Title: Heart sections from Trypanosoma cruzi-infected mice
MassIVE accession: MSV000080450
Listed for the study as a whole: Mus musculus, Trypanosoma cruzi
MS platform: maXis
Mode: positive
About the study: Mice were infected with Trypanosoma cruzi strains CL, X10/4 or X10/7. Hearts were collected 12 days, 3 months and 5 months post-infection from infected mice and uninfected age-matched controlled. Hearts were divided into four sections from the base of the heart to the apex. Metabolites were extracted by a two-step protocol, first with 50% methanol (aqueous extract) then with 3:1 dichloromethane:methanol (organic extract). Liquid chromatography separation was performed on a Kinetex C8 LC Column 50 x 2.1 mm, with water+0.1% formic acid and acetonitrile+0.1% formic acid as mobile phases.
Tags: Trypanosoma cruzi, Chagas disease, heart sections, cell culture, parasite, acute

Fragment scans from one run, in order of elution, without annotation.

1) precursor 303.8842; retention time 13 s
180.888, int 1000; 213.886, int 736; 198.898, int 706; 226.894, int 565; 208.883, int 499; 215.901, int 457; 253.881, int 433; 177.866, int 426; 90.947, int 406; 214.893, int 356; 197.888, int 323; 196.900, int 297; 231.895, int 264; 190.869, int 211; 191.878, int 189; 187.863, int 182; 163.885, int 178; 162.883, int 154; 196.874, int 147; 173.868, int 141; 211.895, int 127; 111.869, int 125

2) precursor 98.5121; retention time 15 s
96.008, int 1000; 87.004, int 583; 86.004, int 290; 95.013, int 170; 90.943, int 152; 77.997, int 134; 84.002, int 127; 88.952, int 127

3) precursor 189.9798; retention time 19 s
121.965, int 1000; 131.961, int 188; 102.969, int 118; 100.969, int 105; 123.963, int 98; 136.954, int 92; 144.982, int 88; 149.962, int 79; 100.945, int 76; 134.980, int 70; 105.962, int 59; 177.983, int 57; 84.078, int 50; 131.082, int 49; 162.962, int 49; 142.965, int 45; 106.945, int 42; 139.972, int 42; 98.981, int 40; 84.964, int 39; 90.949, int 39; 117.939, int 39

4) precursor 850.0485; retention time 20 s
808.002, int 1000; 245.936, int 307; 809.003, int 173; 850.039, int 143; 175.988, int 101; 339.937, int 96; 247.932, int 92; 693.985, int 83; 675.975, int 76; 155.987, int 75; 230.922, int 72; 319.929, int 66; 523.956, int 65; 299.920, int 63; 810.003, int 63; 266.924, int 61; 263.949, int 60; 313.374, int 53; 431.979, int 53; 153.002, int 51; 272.998, int 51; 469.420, int 51

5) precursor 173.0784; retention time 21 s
84.958, int 1000; 130.971, int 196; 108.985, int 172; 85.944, int 152; 102.959, int 148; 90.903, int 144; 103.952, int 140; 173.077, int 140; 140.950, int 136; 132.957, int 128; 133.927, int 128; 144.939, int 128; 89.938, int 124; 118.946, int 120; 118.974, int 120; 114.946, int 116; 116.971, int 112; 122.919, int 108; 84.936, int 72; 91.054, int 44

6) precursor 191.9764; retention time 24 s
123.964, int 1000; 84.960, int 590; 136.955, int 529; 105.963, int 440; 116.963, int 313; 144.960, int 300; 90.948, int 295; 118.943, int 295; 79.018, int 269; 100.968, int 247; 146.998, int 234; 162.960, int 234; 149.087, int 229; 136.994, int 207; 107.051, int 198; 119.963, int 185; 101.971, int 176; 163.031, int 172; 102.947, int 167; 134.971, int 163; 108.959, int 154; 121.967, int 150

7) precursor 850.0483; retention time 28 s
808.001, int 1000; 809.012, int 124; 431.955, int 114; 675.986, int 107; 175.988, int 101; 319.929, int 71; 543.972, int 65; 248.919, int 65; 245.943, int 56; 320.926, int 54; 359.944, int 50; 221.963, int 48; 337.945, int 46; 564.956, int 42; 339.933, int 41; 230.930, int 37; 246.917, int 37; 268.916, int 37; 451.951, int 37; 563.960, int 37; 583.948, int 37; 309.979, int 36

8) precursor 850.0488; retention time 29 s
808.000, int 1000; 809.004, int 236; 675.986, int 180; 248.918, int 97; 850.037, int 69; 182.967, int 65; 543.959, int 63; 431.956, int 60; 266.924, int 60; 173.991, int 58; 175.985, int 55; 319.929, int 45; 164.957, int 42; 263.950, int 42; 236.957, int 40; 183.951, int 38; 185.950, int 36; 227.964, int 36; 337.950, int 36; 86.981, int 34; 420.811, int 33; 391.924, int 32

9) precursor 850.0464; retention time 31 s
808.002, int 1000; 809.012, int 145; 675.982, int 122; 245.935, int 97; 359.952, int 81; 246.922, int 75; 451.956, int 72; 655.965, int 63; 543.968, int 62; 248.925, int 59; 317.948, int 53; 693.993, int 51; 175.988, int 49; 266.919, int 46; 171.011, int 43; 182.969, int 43; 412.934, int 42; 563.968, int 42; 241.951, int 40; 236.958, int 39; 127.986, int 38; 452.948, int 38

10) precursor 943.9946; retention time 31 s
944.005, int 1000; 370.343, int 217; 560.003, int 193; 550.417, int 189; 596.510, int 184; 239.896, int 165; 447.797, int 165; 654.978, int 165; 549.742, int 160; 723.881, int 141; 758.611, int 132; 479.810, int 127; 538.838, int 127; 249.047, int 123; 208.951, int 118; 627.000, int 118; 646.254, int 118; 490.267, int 113; 693.368, int 109; 503.109, int 104; 803.867, int 104; 814.276, int 104

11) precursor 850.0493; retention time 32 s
808.000, int 1000; 675.983, int 231; 850.037, int 111; 563.966, int 94; 808.999, int 91; 299.927, int 83; 431.947, int 79; 245.938, int 72; 359.945, int 71; 635.968, int 70; 319.937, int 68; 543.964, int 57; 248.917, int 56; 237.966, int 55; 228.911, int 51; 317.933, int 51; 357.967, int 46; 173.998, int 44; 318.920, int 44; 101.992, int 43; 267.942, int 41; 451.955, int 37

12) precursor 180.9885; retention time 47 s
113.963, int 1000; 95.974, int 583; 97.969, int 580; 131.971, int 498; 90.952, int 215; 125.962, int 215; 98.952, int 206; 163.940, int 197; 136.951, int 189; 84.960, int 163; 129.978, int 155; 134.000, int 150; 139.966, int 150; 74.954, int 146; 100.932, int 142; 153.013, int 133; 104.061, int 129; 107.948, int 129; 133.001, int 129; 85.028, int 124; 133.989, int 120; 105.953, int 112

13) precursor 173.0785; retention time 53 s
84.960, int 1000; 173.079, int 452; 126.928, int 370; 149.940, int 365; 78.999, int 260; 102.969, int 260; 130.966, int 202; 90.906, int 197; 75.026, int 173; 124.079, int 173; 151.027, int 173; 119.954, int 144; 153.962, int 120; 85.944, int 115; 136.897, int 115; 91.071, int 111; 98.974, int 101; 131.948, int 96; 108.917, int 72

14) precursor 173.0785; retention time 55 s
84.959, int 1000; 97.009, int 204; 102.970, int 120; 105.002, int 120; 125.958, int 108; 128.953, int 102; 122.017, int 93; 148.987, int 93; 90.903, int 90; 108.919, int 90; 150.011, int 90; 149.961, int 87; 85.960, int 81; 122.964, int 81; 88.954, int 78; 117.934, int 78; 167.963, int 72; 108.990, int 69; 87.043, int 48

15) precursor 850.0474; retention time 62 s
808.006, int 1000; 675.981, int 188; 809.001, int 184; 245.937, int 167; 695.976, int 85; 359.947, int 82; 431.951, int 81; 583.973, int 80; 228.914, int 79; 563.976, int 78; 276.976, int 77; 807.885, int 71; 693.981, int 67; 319.931, int 64; 263.948, int 58; 379.964, int 55; 151.991, int 53; 250.909, int 51; 246.924, int 49; 320.907, int 49; 451.953, int 49; 543.956, int 46

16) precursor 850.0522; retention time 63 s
808.002, int 1000; 808.998, int 212; 675.979, int 199; 245.937, int 185; 543.950, int 137; 337.944, int 132; 317.938, int 130; 850.055, int 117; 429.950, int 104; 320.920, int 98; 246.925, int 94; 254.966, int 90; 563.961, int 83; 95.010, int 81; 299.926, int 78; 319.934, int 71; 391.930, int 70; 807.903, int 70; 635.969, int 67; 247.936, int 61; 431.852, int 61; 523.947, int 57

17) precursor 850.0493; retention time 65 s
807.998, int 1000; 809.002, int 296; 245.938, int 185; 212.917, int 126; 675.981, int 124; 451.948, int 113; 175.986, int 99; 563.975, int 90; 247.938, int 68; 160.026, int 67; 543.966, int 67; 320.912, int 63; 246.924, int 62; 259.941, int 61; 319.927, int 61; 185.950, int 58; 810.008, int 58; 245.908, int 55; 183.949, int 49; 277.932, int 49; 491.958, int 49; 153.988, int 47

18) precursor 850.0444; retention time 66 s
807.998, int 1000; 850.051, int 166; 319.936, int 138; 675.985, int 136; 543.972, int 117; 245.927, int 116; 236.957, int 95; 809.004, int 93; 175.989, int 85; 299.920, int 80; 810.000, int 77; 563.958, int 71; 246.918, int 60; 258.958, int 60; 431.948, int 58; 451.948, int 56; 441.994, int 52; 243.935, int 51; 247.932, int 51; 561.969, int 50; 656.967, int 48; 225.937, int 44

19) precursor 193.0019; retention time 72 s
123.964, int 1000; 84.961, int 527; 108.959, int 213; 102.969, int 186; 107.049, int 183; 118.939, int 183; 107.959, int 156; 132.960, int 150; 188.932, int 138; 116.963, int 132; 128.987, int 132; 105.964, int 123; 120.962, int 120; 132.056, int 120; 119.002, int 114; 135.031, int 114; 90.944, int 102; 126.958, int 102; 188.003, int 93; 135.004, int 87; 119.964, int 84; 162.969, int 84

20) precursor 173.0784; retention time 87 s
84.960, int 1000; 102.972, int 285; 90.901, int 216; 108.914, int 213; 173.080, int 198; 131.950, int 188; 99.003, int 176; 165.955, int 154; 86.954, int 125; 104.006, int 119; 150.013, int 119; 149.939, int 110; 100.023, int 107; 169.951, int 94; 102.946, int 69; 138.994, int 69; 108.986, int 50

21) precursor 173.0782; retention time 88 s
84.960, int 1000; 90.945, int 209; 102.969, int 161; 126.948, int 146; 114.941, int 121; 148.943, int 106; 133.006, int 94; 99.003, int 91; 130.936, int 91; 132.955, int 91; 148.975, int 88; 140.016, int 82; 90.896, int 73; 108.912, int 61; 173.079, int 52; 118.904, int 39; 97.013, int 36

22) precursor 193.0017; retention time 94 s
123.965, int 1000; 84.958, int 436; 164.987, int 220; 104.967, int 205; 108.956, int 148; 121.973, int 136; 134.982, int 131; 124.958, int 116; 118.947, int 110; 95.090, int 104; 119.947, int 104; 133.065, int 104; 174.999, int 101; 97.007, int 98; 166.985, int 98; 152.983, int 95; 105.046, int 92; 136.948, int 92; 109.959, int 89; 116.964, int 89; 119.001, int 83; 137.017, int 83

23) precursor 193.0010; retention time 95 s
123.965, int 1000; 84.959, int 532; 107.049, int 455; 134.974, int 275; 133.961, int 227; 116.965, int 223; 92.964, int 206; 95.053, int 180; 190.064, int 180; 135.042, int 163; 146.982, int 159; 88.970, int 146; 124.958, int 146; 144.952, int 146; 120.963, int 142; 169.957, int 142; 90.948, int 137; 100.893, int 137; 163.969, int 137; 174.993, int 137; 152.955, int 133; 164.957, int 129

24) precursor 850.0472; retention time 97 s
808.000, int 1000; 245.937, int 296; 675.975, int 265; 175.989, int 173; 850.049, int 159; 809.012, int 120; 319.932, int 99; 431.946, int 99; 247.933, int 97; 212.921, int 93; 563.967, int 93; 430.260, int 85; 243.941, int 79; 655.966, int 79; 417.005, int 73; 471.959, int 73; 242.879, int 72; 615.976, int 72; 258.957, int 70; 208.978, int 68; 320.926, int 65; 228.964, int 63

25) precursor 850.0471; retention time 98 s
807.999, int 1000; 245.936, int 135; 543.961, int 109; 263.948, int 97; 850.053, int 83; 675.980, int 77; 299.926, int 71; 254.971, int 69; 808.982, int 67; 233.980, int 67; 391.934, int 64; 317.934, int 62; 236.959, int 61; 583.970, int 61; 451.948, int 54; 495.851, int 53; 359.947, int 51; 523.954, int 51; 175.989, int 43; 292.930, int 42; 247.271, int 40; 185.948, int 40

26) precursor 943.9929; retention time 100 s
943.994, int 1000; 564.467, int 271; 176.907, int 183; 443.741, int 183; 738.760, int 174; 927.056, int 174; 473.098, int 170; 428.811, int 156; 673.722, int 142; 804.265, int 138; 704.945, int 133; 334.802, int 128; 534.714, int 119; 757.280, int 115; 687.927, int 110; 658.606, int 106; 674.611, int 106; 383.903, int 101; 411.934, int 101; 903.019, int 92; 465.895, int 83; 402.919, int 78

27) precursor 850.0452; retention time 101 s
807.998, int 1000; 675.982, int 269; 809.005, int 153; 245.934, int 141; 583.975, int 97; 247.935, int 96; 319.944, int 94; 266.927, int 76; 850.055, int 74; 359.944, int 69; 182.976, int 60; 246.917, int 60; 695.977, int 60; 372.860, int 58; 655.966, int 58; 246.897, int 56; 153.004, int 55; 461.994, int 55; 297.932, int 51; 543.953, int 50; 166.953, int 49; 451.944, int 49

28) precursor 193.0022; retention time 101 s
123.962, int 1000; 84.960, int 471; 164.982, int 325; 90.946, int 315; 86.952, int 301; 119.964, int 301; 88.974, int 238; 168.998, int 233; 80.931, int 223; 102.970, int 194; 163.977, int 175; 164.830, int 170; 95.951, int 165; 108.958, int 160; 128.959, int 160; 188.934, int 160; 101.082, int 155; 82.947, int 151; 134.991, int 151; 144.962, int 146; 106.984, int 141; 117.937, int 141

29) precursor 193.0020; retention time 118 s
123.964, int 1000; 84.960, int 544; 135.046, int 253; 134.977, int 215; 102.970, int 211; 136.954, int 207; 183.022, int 203; 168.947, int 199; 120.979, int 192; 133.959, int 180; 137.008, int 169; 107.958, int 165; 93.040, int 157; 100.968, int 157; 100.934, int 138; 132.965, int 138; 80.018, int 130; 138.026, int 130; 151.951, int 130; 117.936, int 123; 107.049, int 119; 128.933, int 115

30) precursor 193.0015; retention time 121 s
84.960, int 1000; 100.992, int 752; 164.987, int 620; 123.962, int 491; 107.052, int 416; 118.944, int 248; 136.939, int 239; 107.958, int 195; 74.955, int 190; 134.973, int 177; 178.964, int 177; 171.955, int 168; 88.969, int 164; 183.023, int 155; 150.967, int 150; 112.046, int 146; 125.021, int 146; 174.983, int 146; 168.925, int 142; 128.988, int 133; 74.929, int 128; 163.960, int 119

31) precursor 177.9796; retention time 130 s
91.054, int 1000; 119.048, int 469; 125.010, int 161; 103.004, int 146; 92.060, int 135; 107.949, int 135; 149.958, int 135; 84.046, int 131; 113.966, int 123; 137.063, int 115; 98.998, int 112; 150.069, int 104; 97.004, int 96; 118.982, int 85; 146.975, int 77; 131.052, int 58; 91.936, int 54

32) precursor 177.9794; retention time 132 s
91.055, int 1000; 119.048, int 416; 90.947, int 75; 86.005, int 41; 80.996, int 37; 114.969, int 35; 128.945, int 33; 135.944, int 33; 81.069, int 30; 84.961, int 27; 161.005, int 26; 160.083, int 22; 120.051, int 18; 116.000, int 16

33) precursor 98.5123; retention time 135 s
78.001, int 1000; 90.946, int 935; 75.493, int 787; 87.132, int 787; 84.502, int 639; 87.000, int 180

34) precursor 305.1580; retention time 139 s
305.156, int 1000; 191.026, int 197; 188.996, int 181; 185.090, int 174; 108.959, int 168; 192.998, int 168; 113.969, int 158; 162.991, int 155; 192.028, int 152; 189.096, int 142; 138.979, int 135; 208.939, int 132; 95.048, int 126; 187.004, int 119; 217.072, int 119; 257.137, int 119; 141.977, int 116; 105.072, int 113; 121.100, int 113; 92.947, int 110; 108.082, int 110; 151.975, int 110

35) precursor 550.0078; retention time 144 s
133.969, int 1000; 526.993, int 758; 247.930, int 753; 115.962, int 742; 74.935, int 484; 321.939, int 339; 84.077, int 328; 304.939, int 317; 155.986, int 301; 90.946, int 280; 541.627, int 280; 110.953, int 258; 110.069, int 247; 261.901, int 237; 289.101, int 237; 319.905, int 237; 216.985, int 226; 276.795, int 226; 298.910, int 226; 443.153, int 226; 171.872, int 220; 309.135, int 220

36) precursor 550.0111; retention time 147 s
247.931, int 1000; 90.947, int 861; 265.939, int 748; 115.959, int 705; 133.969, int 635; 84.080, int 626; 257.937, int 600; 95.014, int 583; 131.974, int 539; 273.988, int 443; 328.304, int 443; 245.940, int 435; 254.028, int 409; 266.943, int 400; 271.065, int 383; 431.949, int 374; 88.951, int 365; 392.437, int 356; 84.043, int 348; 100.981, int 348; 538.982, int 348; 204.047, int 339

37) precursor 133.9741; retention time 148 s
105.046, int 1000; 79.053, int 880; 123.963, int 289; 92.951, int 218; 95.048, int 184; 111.940, int 184; 80.057, int 132; 77.041, int 113; 113.967, int 87; 124.968, int 68

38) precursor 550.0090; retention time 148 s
133.971, int 1000; 115.957, int 583; 527.003, int 446; 90.944, int 341; 151.983, int 336; 150.973, int 318; 86.095, int 299; 228.886, int 275; 242.882, int 275; 86.982, int 261; 249.106, int 246; 250.921, int 246; 74.936, int 242; 378.850, int 242; 246.917, int 237; 171.108, int 228; 228.966, int 228; 264.937, int 223; 517.963, int 223; 212.983, int 218; 270.930, int 213; 245.939, int 204

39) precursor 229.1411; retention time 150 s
229.141, int 1000; 91.055, int 203; 154.964, int 197; 181.949, int 124; 136.977, int 118; 97.024, int 113; 128.951, int 113; 149.087, int 110; 108.956, int 107; 201.986, int 96; 136.955, int 93; 184.934, int 90; 138.971, int 82; 176.980, int 79; 146.971, int 70; 90.949, int 68; 89.938, int 62; 91.948, int 62; 117.960, int 62; 92.945, int 51

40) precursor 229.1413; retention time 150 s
229.142, int 1000; 118.966, int 144; 148.089, int 103; 113.963, int 94; 184.920, int 94; 136.951, int 92; 176.983, int 92; 167.060, int 82; 155.976, int 73; 91.055, int 71; 103.052, int 67; 163.939, int 65; 131.967, int 63; 181.958, int 61; 118.942, int 54; 227.034, int 54; 90.947, int 52; 107.951, int 52; 105.071, int 50; 118.911, int 50; 164.986, int 50; 226.169, int 46

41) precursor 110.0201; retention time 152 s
87.004, int 1000; 96.010, int 424; 99.943, int 80; 82.998, int 78; 90.945, int 73; 105.013, int 73; 95.885, int 65; 79.935, int 57; 91.939, int 52; 86.005, int 47; 88.952, int 47; 98.949, int 38; 91.900, int 25

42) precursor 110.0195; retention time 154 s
96.009, int 1000; 87.005, int 833; 99.945, int 195; 90.948, int 176; 105.016, int 176; 95.012, int 126; 98.948, int 115; 86.007, int 104; 106.963, int 104; 107.088, int 85; 104.953, int 55; 89.004, int 38

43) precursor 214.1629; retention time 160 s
79.020, int 1000; 126.973, int 321; 113.023, int 294; 75.025, int 226; 131.085, int 223; 148.958, int 193; 124.038, int 181; 77.006, int 177; 140.985, int 177; 85.968, int 158; 117.074, int 155; 169.954, int 155; 121.069, int 151; 149.936, int 151; 107.053, int 147; 149.095, int 147; 93.956, int 143; 133.926, int 143; 133.025, int 140; 110.911, int 136; 145.008, int 132; 146.997, int 132

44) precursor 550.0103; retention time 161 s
133.971, int 1000; 115.962, int 625; 95.012, int 526; 74.933, int 375; 249.900, int 359; 184.949, int 328; 183.952, int 318; 98.948, int 302; 217.053, int 302; 247.931, int 292; 332.840, int 266; 249.940, int 255; 245.935, int 250; 455.058, int 250; 392.900, int 240; 119.086, int 229; 528.004, int 229; 410.394, int 224; 115.079, int 214; 264.928, int 214; 130.036, int 208; 279.069, int 208

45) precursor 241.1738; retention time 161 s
129.048, int 1000; 241.172, int 607; 113.018, int 302; 145.042, int 289; 77.004, int 208; 111.036, int 155; 207.130, int 131; 81.070, int 126; 112.901, int 123; 127.033, int 120; 114.017, int 110; 192.981, int 107; 98.900, int 102; 152.985, int 99; 142.042, int 96; 218.009, int 96; 83.049, int 94; 130.053, int 94; 189.036, int 91; 123.010, int 86; 203.997, int 83; 106.966, int 80

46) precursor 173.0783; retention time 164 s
90.903, int 1000; 145.981, int 296; 108.913, int 247; 122.018, int 225; 126.924, int 191; 77.005, int 187; 153.064, int 172; 95.085, int 169; 84.960, int 139; 149.937, int 135; 130.938, int 120; 92.905, int 116; 83.930, int 112; 131.933, int 112; 149.062, int 112; 162.991, int 112; 134.006, int 109; 142.071, int 101; 148.979, int 82; 118.908, int 75; 155.074, int 71; 166.930, int 67

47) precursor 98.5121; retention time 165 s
96.010, int 1000; 87.005, int 936; 90.950, int 470; 77.998, int 299; 85.002, int 197; 97.011, int 189; 86.005, int 133; 84.970, int 106

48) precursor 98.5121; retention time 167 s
96.010, int 1000; 87.004, int 931; 90.947, int 709; 86.009, int 277; 85.001, int 231; 91.950, int 135; 93.008, int 116; 84.003, int 106

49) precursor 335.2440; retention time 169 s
171.014, int 1000; 155.018, int 244; 154.005, int 213; 153.005, int 210; 176.954, int 186; 113.862, int 175; 157.001, int 175; 240.981, int 168; 103.058, int 165; 192.964, int 161; 214.171, int 151; 119.001, int 137; 228.111, int 137; 151.031, int 134; 190.042, int 134; 188.944, int 131; 272.871, int 131; 137.008, int 127; 294.903, int 127; 106.065, int 124; 178.077, int 124; 187.969, int 120

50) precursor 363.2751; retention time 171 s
171.015, int 1000; 155.018, int 382; 153.003, int 370; 137.008, int 239; 173.015, int 124; 75.026, int 117; 156.996, int 114; 121.011, int 108; 189.025, int 101; 93.034, int 78; 233.042, int 75; 106.076, int 70; 265.060, int 69; 166.944, int 63; 182.945, int 63; 134.993, int 57; 195.193, int 57; 213.043, int 57; 224.986, int 57; 81.056, int 56; 313.368, int 56; 172.009, int 54

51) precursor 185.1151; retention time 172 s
116.972, int 1000; 117.982, int 238; 113.961, int 186; 126.966, int 183; 185.112, int 174; 131.972, int 165; 90.946, int 145; 143.919, int 145; 136.953, int 142; 110.918, int 125; 154.020, int 116; 162.989, int 113; 84.043, int 104; 79.053, int 101; 77.006, int 93; 115.960, int 93; 108.960, int 87; 114.964, int 87; 92.949, int 84; 101.950, int 84; 116.032, int 81; 176.959, int 81

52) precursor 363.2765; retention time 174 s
171.014, int 1000; 155.018, int 459; 153.007, int 190; 121.014, int 189; 137.006, int 145; 173.010, int 129; 154.002, int 110; 95.087, int 99; 172.014, int 97; 157.000, int 63; 249.987, int 62; 136.938, int 60; 115.052, int 57; 131.087, int 57; 138.991, int 57; 142.982, int 57; 154.981, int 57; 174.989, int 57; 88.076, int 56; 139.006, int 56; 321.006, int 54; 229.015, int 53

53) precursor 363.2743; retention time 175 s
171.014, int 1000; 137.009, int 262; 155.018, int 193; 153.005, int 186; 172.016, int 115; 121.014, int 101; 156.996, int 98; 251.153, int 67; 122.013, int 63; 202.970, int 62; 94.036, int 60; 138.990, int 60; 75.027, int 57; 93.033, int 53; 154.002, int 52; 209.889, int 51; 164.964, int 38; 90.950, int 37; 109.063, int 37; 170.988, int 37; 304.879, int 37; 163.059, int 36

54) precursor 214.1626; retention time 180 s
79.021, int 1000; 77.007, int 202; 75.026, int 199; 90.904, int 155; 173.138, int 153; 117.073, int 132; 99.060, int 116; 118.074, int 116; 97.032, int 108; 191.146, int 94; 100.065, int 93; 95.017, int 86; 133.928, int 84; 153.972, int 76; 214.163, int 76; 85.947, int 69; 78.011, int 67; 132.957, int 64; 156.113, int 64; 120.903, int 62; 109.099, int 61; 90.948, int 59

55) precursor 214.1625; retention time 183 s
79.021, int 1000; 77.005, int 229; 75.026, int 219; 97.031, int 175; 191.146, int 170; 117.073, int 144; 95.014, int 109; 80.022, int 95; 93.037, int 64; 77.040, int 64; 81.017, int 54; 156.009, int 51; 103.057, int 47; 89.040, int 41; 131.931, int 37; 92.900, int 35; 145.063, int 35; 192.029, int 33; 164.959, int 32; 155.138, int 31; 105.043, int 28; 146.069, int 28

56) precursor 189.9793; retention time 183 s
121.967, int 1000; 123.962, int 395; 131.969, int 168; 149.072, int 168; 97.023, int 148; 78.032, int 137; 98.894, int 137; 100.989, int 137; 90.905, int 131; 167.965, int 131; 132.964, int 127; 133.023, int 120; 79.019, int 117; 134.977, int 110; 105.959, int 103; 171.012, int 103; 95.016, int 100; 126.937, int 100; 148.989, int 100; 77.042, int 96; 150.968, int 96; 144.946, int 93

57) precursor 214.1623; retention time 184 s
79.021, int 1000; 75.026, int 203; 95.015, int 139; 93.037, int 135; 117.073, int 129; 77.005, int 74; 113.024, int 73; 80.023, int 63; 107.050, int 62; 110.916, int 56; 184.956, int 49; 108.915, int 49; 145.071, int 49; 97.047, int 44; 94.069, int 43; 155.126, int 40; 79.054, int 37; 163.115, int 31; 191.005, int 31; 99.060, int 30; 131.087, int 30; 90.953, int 30

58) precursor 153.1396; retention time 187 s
153.139, int 1000; 90.948, int 250; 94.010, int 110; 135.933, int 104; 98.953, int 96; 133.955, int 91; 110.912, int 82; 131.973, int 80; 88.947, int 77; 95.975, int 77; 147.945, int 71; 80.057, int 60; 110.009, int 60; 109.031, int 49; 106.977, int 44

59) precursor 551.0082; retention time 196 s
115.962, int 1000; 133.971, int 987; 247.934, int 647; 117.961, int 603; 90.948, int 585; 74.934, int 393; 151.982, int 366; 299.926, int 353; 184.953, int 326; 526.989, int 299; 129.987, int 286; 469.724, int 277; 92.035, int 259; 360.860, int 228; 264.919, int 223; 284.902, int 223; 166.958, int 219; 202.960, int 214; 163.111, int 201; 534.722, int 196; 261.902, int 192; 100.943, int 183

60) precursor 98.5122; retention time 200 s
96.010, int 1000; 87.005, int 750; 90.946, int 439; 92.948, int 171; 84.002, int 157; 88.951, int 154; 97.008, int 138; 93.007, int 103; 96.122, int 92; 95.954, int 81

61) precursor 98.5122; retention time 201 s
87.004, int 1000; 96.009, int 862; 90.948, int 793; 84.003, int 735; 97.011, int 640; 81.936, int 190

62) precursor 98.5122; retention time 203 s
87.003, int 1000; 96.010, int 789; 90.947, int 465; 88.004, int 208; 93.008, int 191; 74.998, int 178; 75.986, int 170; 75.944, int 145; 87.066, int 145; 96.034, int 141; 94.943, int 129; 84.002, int 79

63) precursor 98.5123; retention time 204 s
87.004, int 1000; 96.010, int 926; 84.002, int 476; 90.948, int 390; 93.008, int 294; 88.958, int 182; 74.997, int 165; 97.011, int 151; 91.948, int 143; 89.949, int 113
